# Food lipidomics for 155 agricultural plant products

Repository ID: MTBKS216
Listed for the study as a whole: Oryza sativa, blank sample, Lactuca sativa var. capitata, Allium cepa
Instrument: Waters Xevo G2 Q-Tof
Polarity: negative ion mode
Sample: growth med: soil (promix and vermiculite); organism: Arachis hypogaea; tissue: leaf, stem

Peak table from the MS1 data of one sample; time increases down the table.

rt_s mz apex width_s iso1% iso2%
462 694.4353 3.6e2 2 - -
462 698.4764 3.5e2 1 - -
462 674.4819 2.9e2 2 - -
462 657.5770 3.4e2 3 - -
462 756.4478 3.0e2 3 - -
462 670.4633 2.7e2 4 - -
462 121.0358 2.2e2 3 - -
462 136.0507 2.0e2 3 - -
463 746.6066 5.1e2 2 - -
463 696.4705 4.7e2 1 - -
463 130.0435 4.4e2 2 - -
463 116.9276 4.3e2 2 - -
463 107.0231 2.6e2 3 - -
463 643.5680 2.5e2 1 - -
463 590.5626 2.1e2 2 - -
463 219.8452 5.6e2 2 - -
463 144.8830 5.0e2 1 - -
463 199.8058 5.4e2 3 - -
463 162.8385 2.6e2 2 - -
463 142.8798 4.7e2 1 - -
463 758.4552 2.8e2 2 - -
463 826.6910 2.6e2 2 - -
464 221.8446 4.7e2 4 - -
464 377.2767 2.2e2 1 - -
464 802.5455 2.6e2 5 - -
464 699.4976 7.3e2 2 - -
464 134.0335 2.4e2 5 - -
464 696.4833 5.9e2 2 - -
464 693.4414 5.7e2 3 - -
465 957.7847 5.6e2 2 - -
465 144.8797 5.6e2 1 - -
465 669.4566 6.7e2 2 - -
465 144.8823 3.4e2 2 - -
465 959.7631 2.6e2 3 - -
465 320.7176 4.3e2 8 - -
465 187.9407 3.5e2 2 - -
465 142.0402 3.2e2 2 - -
465 756.4423 3.2e2 2 - -
466 589.5513 5.5e2 9 - -
466 958.7735 2.2e2 3 - -
466 263.8878 2.5e2 2 - -
466 123.0518 2.4e2 3 - -
466 670.4548 4.4e2 3 - -
466 159.9749 4.2e2 3 - -
466 937.5307 3.7e2 3 - -
466 144.9256 2.2e2 3 - -
466 201.8018 2.6e2 1 - -
466 106.0400 2.1e2 4 - -
467 322.7145 4.6e2 5 - -
467 616.5027 4.9e2 2 - -
467 219.8421 5.3e2 4 - -
467 221.8404 3.4e2 3 - -
467 144.8759 3.0e2 3 - -
467 107.0224 4.2e2 1 - -
468 160.8429 4.5e2 2 - -
468 697.4729 4.5e2 4 - -
468 146.8811 4.5e2 2 - -
468 121.0445 4.1e2 2 - -
468 951.5166 3.5e2 5 79 85
468 820.5265 3.4e2 4 - -
468 616.5163 7.2e2 4 - -
468 137.0331 2.8e2 5 - -
468 670.4466 2.2e2 2 - -
469 938.5332 8.4e2 4 - -
469 199.8039 6.3e2 5 - -
469 778.6889 4.9e2 4 - -
469 146.9696 2.2e2 4 - -
469 561.5608 2.7e2 5 - -
470 696.4674 5.9e2 7 - -
470 819.5289 4.8e2 3 - -
470 319.2309 4.8e2 4 - -
470 746.5986 3.9e2 7 - -
470 802.5571 2.0e2 5 - -
470 669.4451 6.0e2 8 - -
470 322.7139 3.1e2 7 - -
471 747.6082 5.3e2 6 - -
472 255.8242 3.4e2 4 - -
472 693.4448 7.2e2 2 - -
472 957.7721 2.3e2 3 - -
473 195.8126 9.1e2 5 - -
473 146.9583 6.2e2 3 - -
473 243.9528 2.7e2 3 - -
474 257.8265 3.7e2 3 - -
474 589.5602 3.2e2 3 - -
474 587.5068 2.8e2 2 - -
474 219.8437 5.9e2 4 - -
474 615.5502 4.4e2 3 - -
474 700.4932 2.6e2 4 - -
474 138.0198 4.2e2 4 - -
474 106.0425 2.5e2 4 - -
475 219.8469 7.7e2 4 - -
475 221.8411 4.0e2 4 - -
475 187.9404 2.6e2 1 - -
475 123.0584 3.2e2 4 - -
475 670.4604 2.4e2 2 - -
475 758.4613 2.1e2 4 - -
476 180.8407 9.0e2 9 - -
476 756.4440 2.6e2 4 - -
476 587.5004 2.4e2 3 - -
476 694.4594 2.4e2 2 - -
